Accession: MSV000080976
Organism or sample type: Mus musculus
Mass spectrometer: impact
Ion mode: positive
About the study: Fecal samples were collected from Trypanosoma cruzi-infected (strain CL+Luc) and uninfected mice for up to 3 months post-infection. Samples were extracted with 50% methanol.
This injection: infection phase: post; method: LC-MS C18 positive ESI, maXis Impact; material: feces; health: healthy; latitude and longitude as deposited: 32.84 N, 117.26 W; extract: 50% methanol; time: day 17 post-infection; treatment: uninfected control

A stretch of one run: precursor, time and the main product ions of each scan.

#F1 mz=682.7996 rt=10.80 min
[117.0956, 7] [175.1366, 5] [375.2353, 6] [389.2508, 8] [402.2595, 6] [409.2686, 7] [431.2828, 7] [433.2778, 7] [438.2893, 7] [447.2936, 8] [460.3015, 7] [467.3101, 6] [489.3215, 7] [491.3183, 6] [505.3352, 7] [549.3608, 5] [563.3769, 7] [607.4006, 6] [621.4167, 7] [665.4446, 7] [679.4587, 9] [682.7995, 100]

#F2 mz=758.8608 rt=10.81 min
[99.0855, 55] [115.0797, 42] [117.0957, 100] [157.1262, 50] [175.1363, 85] [233.1781, 44] [389.2527, 43] [409.2697, 41] [432.2726, 46] [438.2890, 43] [447.2926, 51] [490.3133, 43] [505.3369, 51] [519.3323, 43] [563.3763, 51] [621.4214, 44] [679.4601, 59] [725.4633, 39] [737.5021, 51] [755.1704, 51] [755.5051, 64] [755.8411, 56]

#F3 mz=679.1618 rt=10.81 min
[117.0955, 74] [175.1361, 57] [373.2405, 45] [375.2367, 48] [380.2477, 53] [389.2513, 78] [402.2607, 65] [409.2695, 70] [431.2812, 77] [433.2768, 77] [438.2889, 70] [447.2935, 100] [460.3018, 67] [467.3106, 60] [489.3196, 65] [491.3191, 69] [505.3340, 80] [549.3613, 61] [563.3772, 73] [607.4010, 67] [621.4173, 78] [665.4437, 71]

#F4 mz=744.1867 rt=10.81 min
[99.0857, 36] [115.0796, 33] [117.0959, 100] [157.1263, 49] [175.1368, 85] [186.1293, 32] [233.1777, 37] [389.2509, 44] [447.2909, 34] [468.2989, 36] [482.3155, 32] [505.3336, 41] [563.3763, 43] [621.4162, 42] [679.4565, 43] [681.4386, 32] [709.4714, 34] [737.5015, 42] [740.4925, 45] [740.8320, 68] [741.1663, 80] [741.5015, 56]

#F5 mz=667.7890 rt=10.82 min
[117.0953, 7] [175.1364, 4] [313.2021, 4] [351.2261, 4] [380.2477, 6] [389.2514, 10] [409.2678, 8] [409.7705, 4] [438.2892, 9] [438.7924, 5] [447.2937, 12] [467.3097, 8] [467.8116, 4] [496.3300, 7] [496.8335, 4] [505.3351, 11] [525.3517, 5] [563.3769, 9] [621.4169, 10] [648.1071, 6] [648.4404, 5] [667.7899, 100]

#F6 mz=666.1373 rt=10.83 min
[117.0959, 47] [175.1360, 32] [186.1278, 31] [233.1771, 26] [313.1999, 24] [331.2118, 25] [380.2477, 36] [389.2513, 63] [409.2681, 57] [438.2888, 51] [447.2932, 87] [467.3108, 56] [467.8117, 25] [496.3308, 34] [496.8320, 25] [505.3336, 72] [525.3514, 25] [563.3750, 65] [621.4183, 70] [662.7834, 57] [663.1177, 100] [663.4512, 53]

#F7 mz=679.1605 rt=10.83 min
[117.0955, 83] [175.1365, 56] [373.2391, 50] [375.2364, 54] [380.2463, 44] [389.2516, 64] [402.2609, 58] [409.2689, 67] [431.2812, 86] [433.2773, 70] [438.2883, 58] [447.2932, 100] [460.3017, 71] [467.3098, 57] [489.3208, 62] [491.3184, 76] [505.3331, 79] [549.3612, 51] [563.3746, 81] [607.4019, 65] [621.4161, 81] [665.4427, 79]

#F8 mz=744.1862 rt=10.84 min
[99.0855, 46] [117.0956, 100] [157.1267, 51] [175.1362, 79] [233.1774, 55] [389.2514, 47] [439.2813, 57] [447.2928, 68] [449.2732, 44] [468.3002, 42] [497.3232, 46] [505.3343, 48] [563.3758, 49] [621.4182, 49] [679.4600, 61] [681.4390, 43] [737.5004, 61] [739.4865, 51] [740.4902, 52] [740.8295, 62] [741.1663, 60] [741.4977, 53]

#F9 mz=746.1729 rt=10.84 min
[117.0959, 7] [157.1258, 4] [175.1362, 4] [381.2360, 4] [389.2526, 5] [409.2684, 5] [410.2581, 4] [438.2879, 4] [439.2809, 7] [447.2931, 6] [467.3082, 4] [468.2996, 5] [497.3192, 6] [505.3325, 6] [526.3413, 5] [555.3605, 4] [563.3749, 5] [621.4172, 5] [679.4628, 5] [737.4985, 4] [739.4842, 4] [746.1738, 100]

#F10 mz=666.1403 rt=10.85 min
[117.0961, 69] [175.1375, 41] [313.2021, 31] [331.2125, 28] [380.2481, 42] [389.2538, 78] [409.2699, 63] [409.7706, 31] [438.2908, 78] [438.7932, 33] [447.2940, 100] [467.3112, 61] [467.8129, 29] [496.3322, 51] [505.3361, 90] [525.3531, 38] [563.3782, 86] [564.3796, 31] [621.4197, 72] [622.4226, 30] [663.1204, 47] [663.4531, 35]

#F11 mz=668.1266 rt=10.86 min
[117.0955, 8] [175.1370, 5] [313.2023, 6] [331.2116, 5] [351.2284, 5] [371.2431, 5] [380.2496, 9] [389.2528, 12] [409.2701, 13] [409.7712, 6] [438.2904, 14] [438.7918, 6] [447.2952, 17] [467.3121, 12] [467.8138, 6] [496.3326, 9] [496.8340, 6] [505.3358, 13] [525.3542, 7] [563.3770, 12] [621.4194, 12] [668.1270, 100]

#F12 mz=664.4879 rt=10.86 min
[117.0962, 47] [175.1377, 43] [313.2017, 29] [331.2116, 25] [351.2287, 24] [371.2441, 25] [380.2490, 48] [389.2543, 73] [409.2700, 60] [438.2916, 66] [438.7936, 29] [447.2947, 100] [467.3112, 63] [467.8155, 33] [496.3335, 46] [496.8347, 22] [505.3372, 71] [525.3506, 34] [563.3785, 71] [621.4203, 78] [622.4227, 29] [662.7852, 31]

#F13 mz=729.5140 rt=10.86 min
[99.0859, 52] [115.0799, 42] [117.0958, 100] [157.1266, 50] [175.1363, 82] [389.2520, 57] [405.2491, 48] [417.2696, 45] [438.2896, 50] [446.2878, 52] [447.2931, 70] [475.3091, 69] [505.3360, 72] [563.3781, 66] [621.4204, 51] [637.4149, 48] [679.4594, 61] [682.4673, 44] [695.4572, 49] [726.1606, 77] [726.4916, 99] [726.8294, 62]

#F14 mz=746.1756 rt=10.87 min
[117.0965, 6] [175.1375, 6] [389.2539, 5] [409.2682, 5] [410.2604, 6] [438.2916, 6] [439.2835, 7] [447.2957, 7] [467.3073, 5] [468.3036, 6] [496.3326, 4] [497.3246, 6] [505.3364, 5] [526.3438, 6] [555.3646, 5] [563.3797, 5] [621.4191, 5] [623.4028, 4] [679.4628, 6] [737.5036, 7] [739.4833, 5] [746.1774, 100]

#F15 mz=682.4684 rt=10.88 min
[117.0961, 5] [375.2380, 3] [380.2498, 3] [389.2531, 4] [402.2627, 4] [409.2692, 4] [431.2831, 5] [433.2802, 4] [438.2906, 4] [447.2952, 6] [460.3041, 4] [467.3120, 4] [489.3260, 4] [491.3221, 4] [505.3365, 5] [549.3632, 3] [563.3787, 5] [607.4060, 4] [621.4201, 5] [665.4470, 4] [679.4626, 5] [682.4688, 100]

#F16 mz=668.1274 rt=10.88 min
[117.0962, 7] [175.1373, 6] [186.1292, 4] [351.2293, 4] [380.2495, 9] [389.2542, 11] [409.2702, 12] [409.7727, 4] [438.2917, 12] [438.7940, 5] [447.2956, 15] [467.3125, 11] [467.8144, 6] [496.3333, 9] [496.8355, 4] [505.3367, 11] [525.3547, 7] [554.3751, 5] [563.3788, 11] [621.4203, 12] [622.4242, 4] [668.1274, 100]

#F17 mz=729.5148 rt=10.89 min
[99.0859, 45] [117.0961, 100] [157.1272, 52] [175.1380, 71] [233.1786, 51] [389.2538, 47] [405.2496, 41] [438.2922, 42] [446.2892, 56] [447.2960, 64] [463.2908, 50] [475.3065, 47] [504.3297, 52] [505.3373, 61] [563.3799, 52] [579.3752, 41] [621.4202, 56] [637.4196, 41] [679.4641, 64] [695.4591, 46] [726.1605, 45] [726.4944, 54]

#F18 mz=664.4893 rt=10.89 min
[117.0959, 45] [175.1377, 35] [233.1786, 25] [313.2018, 28] [331.2122, 27] [351.2291, 30] [371.2444, 25] [380.2487, 45] [389.2534, 74] [409.2706, 69] [409.7726, 29] [438.2910, 78] [438.7928, 29] [447.2954, 100] [467.3119, 63] [467.8148, 30] [496.3324, 50] [505.3378, 81] [525.3542, 35] [554.3750, 24] [563.3793, 75] [621.4207, 78]

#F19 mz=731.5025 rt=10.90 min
[99.0862, 4] [117.0961, 6] [157.1273, 4] [175.1368, 4] [388.2493, 4] [389.2535, 5] [405.2473, 4] [409.2694, 5] [417.2689, 6] [438.2904, 5] [446.2879, 6] [447.2932, 7] [467.3138, 5] [475.3080, 6] [504.3300, 5] [505.3376, 7] [533.3510, 5] [563.3782, 6] [621.4200, 6] [679.4634, 5] [695.4568, 4] [731.5024, 100]

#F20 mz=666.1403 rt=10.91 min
[117.0959, 52] [157.1262, 25] [175.1372, 40] [313.2016, 27] [331.2128, 24] [380.2488, 44] [389.2533, 79] [409.2698, 57] [409.7702, 25] [438.2911, 66] [438.7921, 28] [447.2949, 100] [448.2977, 25] [467.3117, 58] [467.8142, 32] [496.3318, 44] [496.8337, 26] [505.3358, 86] [525.3536, 34] [563.3777, 82] [621.4203, 92] [622.4235, 29]

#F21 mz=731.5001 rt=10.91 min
[117.0961, 6] [157.1268, 4] [175.1369, 5] [388.2454, 4] [389.2524, 6] [405.2476, 4] [409.2691, 5] [417.2663, 6] [438.2913, 5] [446.2864, 6] [447.2950, 7] [467.3098, 5] [475.3079, 6] [504.3303, 6] [505.3361, 5] [533.3518, 5] [562.3706, 5] [563.3763, 6] [621.4203, 6] [679.4614, 6] [695.4558, 4] [731.5010, 100]

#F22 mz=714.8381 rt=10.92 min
[117.0959, 69] [157.1266, 44] [175.1375, 69] [389.2528, 47] [419.2638, 55] [424.2747, 56] [438.2905, 49] [447.2956, 65] [453.2961, 48] [482.3183, 57] [505.3367, 52] [535.3470, 47] [563.3778, 51] [621.4197, 60] [651.4315, 56] [667.7916, 48] [679.4596, 59] [709.4725, 48] [711.4850, 83] [711.8181, 100] [712.1511, 59] [712.4861, 45]

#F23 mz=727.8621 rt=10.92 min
[117.0960, 93] [157.1270, 55] [175.1373, 84] [389.2543, 60] [409.2685, 61] [417.2682, 67] [438.2888, 61] [446.2887, 80] [447.2956, 100] [463.2907, 55] [467.3130, 54] [475.3100, 64] [504.3291, 73] [505.3351, 79] [533.3519, 62] [563.3771, 67] [621.4200, 78] [679.4615, 77] [695.4570, 59] [725.4918, 60] [725.8216, 54] [726.1580, 69]

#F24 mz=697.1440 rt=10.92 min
[99.0856, 6] [115.0800, 5] [117.0963, 6] [233.1799, 6] [389.2514, 5] [402.2639, 5] [431.2803, 5] [438.2939, 6] [447.2926, 9] [453.2967, 5] [460.3058, 6] [489.3260, 5] [505.3407, 7] [511.3412, 5] [621.4227, 6] [665.4471, 6] [679.4587, 7] [682.4600, 6] [693.4639, 5] [693.7092, 13] [693.9598, 8] [697.1438, 100]

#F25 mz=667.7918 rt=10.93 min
[117.0962, 5] [175.1372, 3] [186.1285, 3] [313.2016, 3] [351.2283, 3] [380.2481, 5] [389.2532, 7] [409.2701, 6] [438.2903, 7] [438.7920, 3] [447.2950, 9] [467.3119, 6] [467.8131, 3] [496.3319, 5] [496.8335, 3] [505.3366, 7] [525.3522, 3] [554.3735, 3] [563.3776, 7] [621.4197, 8] [622.4231, 3] [667.7919, 100]

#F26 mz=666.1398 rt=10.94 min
[117.0957, 51] [175.1370, 43] [186.1285, 28] [233.1784, 26] [313.2015, 29] [351.2291, 27] [380.2487, 46] [389.2533, 76] [409.2695, 60] [409.7716, 26] [438.2899, 64] [438.7915, 34] [447.2949, 100] [467.3116, 65] [467.8133, 32] [496.3318, 46] [505.3360, 80] [525.3539, 33] [563.3772, 80] [564.3801, 26] [621.4182, 89] [622.4218, 29]

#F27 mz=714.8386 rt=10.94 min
[117.0960, 100] [157.1264, 46] [175.1369, 73] [389.2538, 58] [419.2638, 53] [424.2755, 59] [438.2910, 54] [447.2950, 71] [453.2961, 60] [467.3110, 49] [477.3069, 54] [482.3172, 53] [505.3356, 55] [511.3365, 49] [563.3788, 56] [593.3868, 54] [621.4205, 67] [651.4306, 65] [667.4560, 52] [667.7932, 48] [679.4601, 69] [709.4719, 63]

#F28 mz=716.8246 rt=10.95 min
[117.0961, 7] [175.1368, 5] [389.2537, 6] [395.2548, 5] [409.2697, 6] [419.2648, 6] [424.2729, 7] [438.2892, 7] [447.2946, 8] [453.2952, 8] [467.3108, 5] [482.3174, 7] [482.8196, 4] [496.3311, 5] [505.3364, 7] [511.3359, 7] [563.3769, 6] [621.4189, 5] [651.4304, 5] [679.4607, 6] [709.4721, 7] [716.8249, 100]

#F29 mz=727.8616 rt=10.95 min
[117.0957, 96] [175.1370, 78] [380.2489, 53] [388.2474, 55] [389.2518, 77] [409.2686, 58] [417.2665, 70] [438.2914, 78] [446.2881, 77] [447.2939, 100] [467.3120, 62] [475.3088, 70] [504.3295, 76] [505.3353, 82] [533.3504, 62] [563.3787, 81] [621.4213, 74] [679.4611, 73] [695.4568, 62] [725.4865, 60] [725.8217, 69] [726.1570, 61]

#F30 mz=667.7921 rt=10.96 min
[117.0960, 4] [175.1369, 3] [186.1285, 3] [313.2013, 3] [351.2281, 3] [380.2491, 4] [389.2536, 7] [409.2699, 6] [409.7710, 3] [438.2912, 7] [438.7931, 3] [447.2950, 9] [467.3118, 6] [467.8133, 3] [496.3328, 5] [496.8336, 3] [505.3367, 7] [525.3533, 4] [563.3773, 7] [621.4194, 8] [622.4235, 3] [667.7922, 100]

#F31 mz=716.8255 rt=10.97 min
[117.0960, 6] [175.1377, 5] [380.2502, 6] [389.2530, 5] [395.2533, 6] [409.2700, 6] [419.2632, 5] [424.2748, 8] [438.2909, 6] [447.2948, 7] [453.2972, 7] [467.3118, 6] [477.3060, 5] [482.3174, 8] [505.3368, 6] [511.3386, 6] [563.3790, 5] [621.4190, 5] [651.4302, 5] [679.4609, 7] [709.4706, 6] [716.8253, 100]

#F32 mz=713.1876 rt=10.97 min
[117.0958, 96] [175.1373, 77] [389.2535, 77] [395.2532, 77] [409.2712, 70] [419.2638, 72] [424.2750, 81] [438.2912, 75] [447.2946, 100] [453.2958, 95] [467.3103, 67] [477.3061, 65] [482.3181, 83] [496.3333, 68] [505.3369, 74] [511.3381, 72] [563.3776, 89] [593.3884, 67] [621.4193, 89] [651.4310, 63] [679.4621, 82] [709.4736, 94]

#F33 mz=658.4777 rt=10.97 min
[87.0499, 26] [115.0805, 37] [117.0957, 86] [157.1260, 38] [175.1370, 65] [233.1781, 35] [380.2492, 50] [389.2539, 70] [409.2704, 54] [409.7686, 32] [438.2897, 72] [438.7954, 32] [447.2953, 100] [467.3119, 46] [467.8149, 36] [468.3072, 25] [496.3335, 44] [496.8315, 29] [505.3359, 71] [525.3548, 35] [563.3787, 68] [621.4196, 58]

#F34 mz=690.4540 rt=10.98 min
[667.4581, 100] [667.7925, 97] [668.1262, 73] [668.4583, 34] [668.7970, 12] [670.9476, 5] [671.2003, 4] [671.4490, 4] [671.7004, 4] [686.8048, 27] [687.1403, 45] [687.4723, 37] [687.8102, 19] [688.1432, 6] [688.4734, 6]

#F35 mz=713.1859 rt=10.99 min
[117.0960, 100] [175.1371, 63] [389.2531, 58] [395.2522, 58] [409.2695, 60] [419.2638, 55] [424.2740, 68] [438.2896, 73] [447.2935, 84] [453.2951, 83] [467.3116, 67] [477.3051, 55] [482.3160, 78] [496.3307, 56] [505.3364, 71] [511.3370, 64] [563.3771, 64] [593.3880, 56] [621.4201, 73] [651.4306, 58] [679.4622, 79] [709.4737, 72]

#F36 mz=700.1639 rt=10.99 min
[117.0954, 75] [175.1373, 59] [389.2535, 34] [409.2679, 44] [431.2827, 39] [433.2801, 38] [447.2944, 51] [460.3029, 54] [467.3121, 41] [489.3231, 38] [491.3216, 40] [505.3358, 58] [563.3748, 41] [607.4044, 40] [621.4170, 48] [665.4474, 35] [679.4579, 54] [682.4637, 38] [696.8056, 54] [697.1440, 100] [697.4749, 52] [697.8116, 33]

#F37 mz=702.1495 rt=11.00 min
[117.0960, 8] [175.1378, 6] [380.2502, 7] [389.2525, 7] [402.2612, 7] [409.2705, 7] [431.2823, 9] [433.2804, 7] [438.2915, 10] [447.2926, 10] [460.3035, 8] [467.3125, 6] [489.3221, 8] [491.3210, 6] [505.3355, 7] [518.3458, 6] [607.4037, 7] [621.4180, 6] [679.4590, 9] [682.1320, 7] [682.4697, 9] [702.1487, 100]

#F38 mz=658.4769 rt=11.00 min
[99.0852, 25] [115.0798, 27] [117.0962, 70] [157.1262, 40] [175.1370, 82] [186.1283, 31] [233.1791, 42] [351.2282, 26] [371.2425, 28] [380.2496, 45] [389.2524, 70] [409.2690, 77] [409.7699, 31] [438.2898, 68] [438.7927, 35] [447.2931, 100] [467.3102, 49] [496.3321, 46] [505.3361, 75] [525.3549, 34] [563.3781, 71] [621.4206, 44]

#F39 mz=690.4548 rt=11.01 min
[117.0950, 5] [447.2933, 5] [667.4574, 87] [667.7929, 87] [668.1241, 59] [668.4600, 28] [668.7943, 11] [669.1313, 5] [671.1978, 5] [671.6966, 4] [686.8037, 56] [687.1394, 100] [687.4742, 75] [687.8071, 37] [688.1438, 14] [688.2245, 5] [688.4739, 9]

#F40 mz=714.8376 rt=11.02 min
[117.0957, 100] [175.1370, 77] [233.1775, 53] [389.2533, 67] [395.2543, 51] [409.2700, 56] [419.2637, 61] [424.2734, 59] [438.2891, 60] [447.2947, 91] [453.2955, 64] [467.3102, 67] [477.3041, 60] [482.3158, 62] [505.3364, 84] [511.3364, 72] [563.3776, 71] [593.3869, 57] [621.4191, 74] [651.4290, 68] [679.4594, 81] [709.4718, 74]

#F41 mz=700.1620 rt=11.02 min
[117.0954, 100] [175.1373, 79] [389.2545, 54] [402.2624, 64] [409.2690, 65] [431.2814, 75] [433.2793, 70] [438.2918, 65] [447.2929, 89] [460.3033, 61] [467.3123, 75] [489.3238, 58] [491.3174, 65] [505.3339, 84] [518.3450, 69] [549.3625, 60] [563.3770, 70] [607.4036, 61] [621.4188, 83] [665.4457, 68] [679.4588, 72] [697.1417, 60]

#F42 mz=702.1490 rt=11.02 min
[117.0959, 9] [373.2394, 6] [389.2530, 6] [402.2610, 8] [409.2691, 6] [431.2823, 8] [433.2792, 7] [438.2904, 9] [447.2941, 9] [460.3027, 7] [467.3098, 7] [489.3233, 7] [491.3205, 6] [496.3293, 6] [505.3350, 6] [518.3445, 6] [563.3774, 5] [607.4041, 5] [621.4177, 6] [665.4446, 7] [679.4590, 7] [702.1480, 100]

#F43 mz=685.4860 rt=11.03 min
[117.0958, 8] [175.1367, 8] [389.2532, 11] [409.2690, 9] [438.2895, 10] [447.2940, 13] [467.3126, 8] [505.3366, 12] [563.3778, 11] [621.4171, 11] [667.4555, 23] [667.7907, 22] [668.1253, 11] [679.4586, 13] [681.9513, 9] [682.1324, 61] [682.2019, 14] [682.4660, 100] [682.7092, 9] [682.8022, 54] [683.1360, 24] [683.4674, 12]

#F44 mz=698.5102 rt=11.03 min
[117.0957, 100] [175.1374, 80] [375.2388, 64] [389.2526, 81] [402.2617, 77] [409.2696, 99] [431.2830, 100] [433.2782, 88] [438.2909, 87] [447.2941, 93] [460.3042, 90] [467.3091, 74] [489.3246, 83] [491.3206, 73] [496.3313, 63] [505.3344, 86] [549.3621, 62] [563.3748, 72] [607.4038, 70] [621.4178, 78] [665.4468, 81] [679.4608, 87]

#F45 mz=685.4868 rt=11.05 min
[117.0962, 23] [175.1369, 17] [380.2492, 15] [389.2539, 21] [409.2712, 20] [438.2897, 18] [447.2932, 34] [467.3099, 19] [496.3319, 18] [505.3362, 27] [525.3538, 13] [563.3768, 24] [621.4175, 26] [667.4575, 28] [667.7905, 21] [679.4610, 30] [682.1328, 56] [682.2040, 18] [682.4653, 100] [682.7039, 13] [682.8027, 53] [683.1377, 30]

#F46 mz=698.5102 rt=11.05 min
[117.0957, 94] [175.1368, 67] [373.2408, 60] [389.2535, 85] [409.2705, 74] [431.2823, 86] [433.2788, 85] [438.2893, 90] [447.2943, 100] [460.3031, 93] [467.3104, 80] [489.3238, 91] [491.3213, 76] [496.3293, 60] [505.3363, 76] [518.3463, 60] [549.3613, 64] [563.3781, 73] [607.4053, 75] [621.4190, 88] [665.4455, 78] [679.4622, 84]

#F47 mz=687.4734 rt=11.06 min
[117.0961, 11] [351.2284, 7] [380.2481, 10] [389.2533, 13] [409.2695, 15] [438.2904, 13] [438.7913, 7] [447.2948, 15] [467.3113, 15] [467.8145, 8] [496.3328, 11] [505.3369, 13] [525.3546, 8] [554.3723, 6] [563.3780, 12] [621.4179, 13] [667.4567, 17] [667.7914, 15] [668.1258, 10] [679.4600, 14] [680.4651, 6] [687.4735, 100]

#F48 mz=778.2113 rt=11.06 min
[99.0859, 41] [117.0959, 100] [133.0906, 35] [157.1266, 43] [175.1372, 73] [186.1285, 33] [233.1774, 35] [389.2540, 38] [409.2688, 32] [432.2697, 34] [438.2895, 32] [447.2945, 50] [461.2920, 36] [490.3166, 42] [496.3282, 33] [505.3357, 40] [519.3333, 44] [621.4190, 44] [725.4686, 34] [737.5021, 43] [774.5169, 39] [774.8550, 51]

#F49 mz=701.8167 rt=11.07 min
[117.0962, 5] [389.2547, 4] [402.2625, 4] [409.2714, 4] [431.2838, 5] [433.2796, 5] [438.2920, 5] [447.2943, 6] [460.3055, 5] [467.3119, 4] [489.3245, 5] [491.3214, 3] [496.3331, 3] [505.3374, 5] [518.3467, 4] [549.3649, 3] [563.3804, 4] [607.4056, 4] [621.4209, 5] [665.4490, 4] [679.4623, 5] [701.8172, 100]

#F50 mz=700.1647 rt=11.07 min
[117.0962, 92] [175.1371, 79] [375.2389, 61] [389.2547, 75] [402.2620, 64] [409.2707, 77] [431.2829, 77] [433.2797, 82] [438.2923, 73] [447.2964, 100] [460.3057, 75] [467.3132, 56] [489.3255, 72] [491.3217, 76] [505.3376, 91] [518.3467, 57] [549.3632, 57] [563.3795, 81] [607.4058, 72] [621.4203, 85] [665.4475, 75] [679.4636, 100]

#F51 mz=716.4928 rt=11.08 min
[117.0963, 3] [175.1375, 3] [380.2484, 3] [389.2532, 3] [395.2551, 3] [409.2705, 4] [419.2649, 4] [424.2753, 4] [438.2920, 4] [447.2950, 4] [453.2970, 3] [467.3133, 4] [482.3180, 4] [505.3346, 3] [511.3376, 3] [540.3612, 3] [563.3792, 3] [621.4222, 4] [651.4315, 3] [679.4638, 4] [709.4728, 4] [716.4920, 100]

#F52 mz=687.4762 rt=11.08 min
[117.0960, 8] [175.1377, 5] [351.2294, 5] [380.2496, 9] [389.2548, 11] [409.2712, 10] [409.7726, 6] [438.2919, 14] [438.7928, 6] [447.2955, 14] [467.3120, 12] [467.8142, 7] [496.3335, 11] [505.3375, 12] [525.3539, 8] [554.3758, 6] [563.3798, 9] [621.4207, 11] [667.7947, 6] [679.4636, 12] [680.4658, 5] [687.4753, 100]

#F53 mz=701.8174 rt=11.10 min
[117.0967, 4] [375.2395, 3] [389.2548, 4] [402.2633, 4] [409.2716, 4] [431.2840, 5] [433.2809, 4] [438.2919, 5] [447.2958, 5] [460.3054, 5] [467.3118, 4] [489.3259, 5] [491.3230, 4] [505.3373, 4] [518.3462, 3] [549.3641, 3] [563.3787, 4] [607.4059, 3] [621.4210, 4] [665.4475, 4] [679.4639, 5] [701.8174, 100]

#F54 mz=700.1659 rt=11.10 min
[117.0964, 80] [175.1375, 73] [389.2539, 71] [409.2710, 60] [431.2837, 75] [433.2806, 72] [438.2919, 60] [447.2953, 100] [460.3043, 67] [467.3122, 64] [489.3251, 71] [491.3211, 65] [496.3338, 51] [505.3387, 83] [518.3463, 52] [549.3640, 60] [563.3788, 64] [607.4055, 62] [621.4217, 82] [665.4461, 77] [679.4626, 88] [696.9690, 55]

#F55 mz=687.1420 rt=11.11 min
[117.0962, 5] [175.1375, 4] [186.1287, 3] [380.2493, 6] [389.2544, 7] [409.2712, 8] [409.7724, 3] [438.2917, 8] [438.7936, 4] [447.2969, 9] [467.3137, 8] [467.8145, 4] [496.3349, 7] [496.8343, 3] [505.3378, 7] [525.3544, 5] [554.3755, 3] [563.3805, 7] [621.4220, 7] [679.4656, 8] [680.4656, 4] [687.1420, 100]

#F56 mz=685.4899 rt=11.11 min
[117.0960, 62] [175.1376, 59] [233.1798, 38] [380.2502, 57] [389.2541, 82] [409.2701, 69] [438.2918, 75] [438.7935, 38] [447.2966, 100] [467.3125, 74] [467.8157, 34] [496.3347, 60] [496.8357, 35] [505.3370, 89] [525.3555, 43] [554.3770, 35] [563.3796, 85] [621.4208, 90] [622.4225, 33] [679.4641, 100] [680.4663, 38] [682.4670, 41]

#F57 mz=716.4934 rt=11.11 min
[117.0955, 4] [175.1373, 3] [389.2556, 4] [395.2556, 4] [409.2718, 4] [419.2640, 4] [424.2737, 4] [431.2831, 4] [438.2919, 4] [447.2964, 4] [453.2979, 5] [467.3126, 4] [477.3044, 3] [482.3192, 4] [505.3369, 4] [511.3383, 4] [540.3619, 3] [563.3793, 4] [651.4274, 3] [679.4634, 4] [709.4773, 3] [716.4932, 100]

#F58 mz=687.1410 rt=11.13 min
[117.0965, 5] [175.1379, 3] [313.2026, 3] [380.2505, 5] [389.2545, 7] [409.2708, 7] [409.7719, 3] [438.2930, 8] [438.7939, 4] [447.2965, 9] [467.3133, 8] [467.8143, 4] [496.3341, 6] [496.8357, 3] [505.3375, 8] [525.3552, 5] [554.3768, 4] [563.3807, 7] [621.4215, 8] [679.4617, 9] [680.4673, 4] [687.1418, 100]

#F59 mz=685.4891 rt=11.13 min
[117.0964, 48] [175.1378, 41] [186.1291, 30] [371.2457, 25] [380.2501, 46] [389.2546, 65] [409.2707, 59] [409.7731, 27] [438.2918, 72] [438.7946, 34] [447.2958, 100] [467.3133, 68] [467.8148, 32] [496.3337, 48] [496.8353, 28] [505.3388, 75] [525.3550, 45] [554.3762, 25] [563.3795, 75] [621.4211, 79] [679.4653, 90] [680.4692, 31]

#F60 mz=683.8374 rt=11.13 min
[117.0964, 53] [175.1374, 47] [186.1292, 31] [371.2438, 30] [380.2504, 65] [389.2547, 71] [409.2712, 74] [409.7720, 29] [438.2921, 90] [438.7936, 41] [447.2964, 100] [467.3120, 74] [467.8142, 35] [496.3343, 66] [496.8363, 30] [505.3377, 78] [525.3551, 49] [554.3760, 30] [563.3790, 69] [621.4206, 85] [679.4633, 91] [680.4662, 33]

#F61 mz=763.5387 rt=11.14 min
[99.0862, 70] [115.0803, 47] [117.0967, 100] [157.1272, 56] [175.1380, 89] [233.1792, 48] [389.2549, 64] [439.2832, 51] [447.2976, 67] [467.3116, 49] [468.3048, 81] [497.3239, 70] [505.3377, 55] [526.3466, 70] [555.3664, 48] [563.3773, 49] [621.4199, 69] [623.4020, 47] [679.4642, 63] [681.4418, 55] [737.5038, 69] [739.4854, 56]

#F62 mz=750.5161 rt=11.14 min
[99.0859, 3] [117.0965, 5] [175.1375, 4] [388.2476, 3] [405.2480, 3] [409.2709, 4] [417.2690, 4] [438.2903, 4] [446.2881, 4] [447.2961, 5] [467.3128, 4] [475.3100, 4] [504.3329, 4] [505.3360, 4] [533.3505, 3] [563.3805, 4] [621.4207, 4] [637.4147, 3] [679.4654, 4] [695.4567, 3] [737.5075, 5] [750.5161, 100]

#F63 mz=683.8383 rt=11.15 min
[117.0965, 55] [175.1378, 42] [313.2032, 32] [351.2298, 33] [380.2507, 57] [389.2544, 82] [409.2716, 78] [409.7734, 34] [438.2926, 88] [438.7930, 36] [447.2961, 100] [467.3128, 83] [467.8144, 42] [496.3331, 71] [496.8354, 35] [505.3377, 89] [525.3541, 57] [554.3748, 36] [563.3794, 77] [621.4218, 92] [679.4633, 99] [680.4671, 37]
